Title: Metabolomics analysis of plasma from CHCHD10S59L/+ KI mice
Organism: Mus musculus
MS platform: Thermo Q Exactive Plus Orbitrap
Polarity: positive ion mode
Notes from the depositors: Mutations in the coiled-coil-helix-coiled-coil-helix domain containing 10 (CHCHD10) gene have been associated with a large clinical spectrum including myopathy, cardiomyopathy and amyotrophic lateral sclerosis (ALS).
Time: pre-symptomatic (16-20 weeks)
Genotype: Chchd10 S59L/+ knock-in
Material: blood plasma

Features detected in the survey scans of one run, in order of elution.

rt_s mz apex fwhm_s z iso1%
36 139.123 8.7e5 13 1 11
36 111.092 5.0e5 15 - -
38 102.092 3.7e5 8 - -
47 83.061 1.5e6 65 - -
54 102.092 3.7e5 22 - -
58 738.155 2.2e6 3 1 51
58 807.224 4.7e5 5 - -
58 112.076 5.2e5 4 - -
59 124.087 5.2e5 7 - -
60 736.138 4.6e5 3 - -
60 666.060 3.8e5 3 1 62
60 737.144 3.8e5 6 - -
61 271.061 9.9e5 3 1 19
61 285.077 1.4e6 3 1 17
61 187.076 5.2e5 2 1 15
62 351.018 5.6e5 3 1 15
62 243.102 5.0e5 3 1 21
63 335.023 8.3e5 4 1 15
63 133.053 6.8e5 3 - -
64 136.040 6.7e5 3 - -
64 154.050 4.1e5 3 - -
64 264.054 5.2e5 3 1 10
66 869.726 4.2e5 3 - -
66 792.673 4.1e5 3 - -
66 788.643 5.5e5 3 1 52
66 790.658 7.5e5 3 1 52
66 764.643 5.6e5 3 - -
66 385.338 6.4e5 5 - -
66 575.505 6.1e5 4 1 41
66 577.521 5.4e5 3 - -
66 808.668 4.2e5 4 1 51
67 301.217 2.2e6 4 1 23
67 296.231 1.7e6 3 1 11
67 740.549 1.3e6 3 1 49
67 279.196 1.3e6 3 1 16
67 687.574 1.1e6 3 1 45
67 722.614 9.9e5 3 1 55
67 806.653 6.6e5 3 1 65
67 685.559 5.7e5 3 1 57
67 319.285 5.7e5 4 1 31
67 804.638 5.6e5 3 1 50
67 343.228 5.4e5 3 - -
67 336.312 5.2e5 4 - -
67 141.070 5.0e5 7 - -
67 780.637 4.8e5 3 - -
67 776.643 4.0e5 3 - -
67 372.362 4.0e5 4 - -
67 663.573 2.6e6 3 1 58
67 738.606 2.1e6 3 1 55
67 752.585 1.8e6 3 1 43
67 677.553 1.8e6 3 1 51
67 693.548 1.6e6 3 1 48
67 869.377 1.1e6 3 - -
67 679.568 1.1e6 4 1 44
67 664.459 1.1e6 3 - -
67 261.186 8.8e5 4 - -
67 616.373 8.7e5 3 - -
67 219.175 8.7e5 7 - -
67 714.606 8.6e5 3 1 52
67 703.568 8.4e5 4 - -
67 634.542 8.2e5 3 1 44
67 820.632 8.0e5 3 1 56
67 794.618 7.6e5 3 1 49
67 128.062 7.4e5 8 - -
67 636.559 7.0e5 3 1 49
67 203.180 5.8e5 6 - -
67 785.578 5.7e5 3 - -
67 766.658 5.0e5 3 - -
67 601.521 4.3e5 5 1 61
67 713.594 4.2e5 3 - -
67 796.631 4.1e5 3 1 45
67 790.622 4.0e5 2 - -
67 589.484 3.7e5 3 - -
67 818.618 3.7e5 3 - -
67 287.274 3.7e5 5 - -
67 161.133 2.3e6 7 - -
67 315.196 2.2e6 4 1 22
67 243.211 1.1e6 5 1 20
67 299.201 8.8e5 8 - -
67 205.123 7.9e5 4 - -
67 717.548 7.1e5 4 1 51
67 631.495 6.3e5 4 1 51
67 648.391 6.1e5 3 - -
67 695.562 5.6e5 3 - -
67 680.482 5.5e5 3 1 54
67 219.211 5.2e5 6 - -
67 313.275 5.2e5 5 - -
67 822.647 5.1e5 3 - -
67 155.086 4.2e5 6 - -
67 800.571 4.2e5 4 - -
67 605.479 4.1e5 5 - -
68 336.226 7.1e5 4 - -
68 640.518 5.5e5 3 1 66
68 229.196 4.8e5 4 - -
68 233.227 4.7e5 6 - -
68 766.563 4.5e5 5 1 53
68 664.517 4.4e5 3 1 41
68 615.501 3.9e5 5 1 59
68 663.456 2.3e6 3 - -
68 719.564 2.0e6 3 1 43
68 615.370 2.0e6 3 - -
68 632.397 1.6e6 3 1 51
68 347.186 1.5e6 4 1 19
68 365.197 1.3e6 5 - -
68 784.576 1.0e6 3 - -
68 621.313 9.2e5 3 1 43
68 712.592 8.7e5 4 - -
68 701.553 8.3e5 4 - -
68 786.590 7.3e5 5 1 45
68 215.180 5.0e5 6 - -
68 750.567 4.9e5 3 - -
68 363.182 4.9e5 4 - -
68 223.133 4.7e5 3 - -
68 259.243 4.1e5 5 - -
68 289.181 4.0e5 4 - -
68 633.510 4.0e5 3 - -
68 381.353 3.9e5 5 - -
68 227.128 3.7e5 5 - -
68 733.543 1.0e6 3 1 46
68 189.164 7.1e5 5 - -
68 318.215 7.0e5 7 - -
68 257.227 6.9e5 5 - -
68 771.598 6.3e5 4 - -
68 638.339 6.3e5 3 1 45
68 668.548 5.6e5 3 - -
68 337.274 5.3e5 5 - -
68 704.572 4.6e5 4 - -
68 249.149 4.5e5 4 - -
68 397.384 4.5e5 4 - -
68 778.597 3.8e5 4 1 65
68 607.496 3.8e5 3 - -
68 682.366 9.4e5 3 1 42
68 666.533 7.3e5 3 - -
68 576.468 4.8e5 3 - -
68 177.091 4.7e5 6 - -
68 381.192 3.8e5 5 - -
69 472.335 2.4e6 3 1 28
69 331.191 1.3e6 7 - -
69 339.290 6.1e5 6 - -
69 329.176 5.2e5 5 - -
69 371.102 5.1e5 3 - -
69 642.533 5.0e5 3 1 51
69 661.558 4.5e5 4 1 45
69 735.556 4.4e5 5 - -
69 751.553 3.9e5 5 - -
69 349.202 1.9e6 5 1 26
69 391.285 1.2e6 3 1 32
69 484.307 1.1e6 3 - -
69 419.317 9.9e5 3 - -
69 353.233 8.2e5 6 - -
69 183.102 5.2e5 4 - -
69 461.400 4.3e5 3 - -
69 223.064 3.9e5 3 - -
69 792.577 3.8e5 4 - -
69 431.180 1.5e6 3 1 32
69 544.365 1.0e6 3 1 34
69 430.289 5.6e5 3 - -
69 363.312 5.2e5 3 - -
69 463.379 4.5e5 3 - -
69 395.244 4.2e5 4 - -
69 165.091 1.2e6 6 - -
69 380.338 1.2e6 3 - -
69 367.213 9.2e5 9 - -
69 460.296 8.3e5 3 - -
69 513.287 5.7e5 3 - -
70 176.107 2.2e6 3 1 11
70 172.116 7.6e5 3 - -
70 452.395 6.5e5 2 - -
70 379.249 5.6e5 5 - -
70 500.302 5.2e5 4 - -
70 574.448 4.5e5 2 - -
70 201.128 3.7e5 5 - -
70 523.247 3.7e5 3 - -
70 385.348 1.5e6 5 1 33
70 383.234 1.3e6 3 - -
70 384.239 1.1e6 9 - -
70 129.070 9.2e5 11 - -
70 104.063 8.8e5 3 - -
70 326.233 8.7e5 3 - -
70 207.123 7.0e5 3 - -
70 187.149 5.3e5 7 - -
70 249.113 5.2e5 3 - -
70 694.579 4.2e5 3 - -
70 305.248 4.2e5 2 - -
70 281.191 4.1e5 3 - -
70 638.517 2.2e6 2 1 46
70 445.369 2.1e6 5 1 32
70 169.086 1.5e6 3 - -
70 478.463 1.4e6 2 1 23
70 333.171 1.1e6 3 - -
70 103.055 1.0e6 3 - -
70 399.327 8.6e5 6 - -
70 203.107 8.4e5 3 - -
70 121.065 7.8e5 14 - -
70 543.345 7.6e5 3 - -
70 247.134 6.5e5 4 - -
70 129.091 6.2e5 3 - -
70 85.029 6.0e5 3 - -
70 217.159 5.6e5 6 - -
70 223.170 5.1e5 3 - -
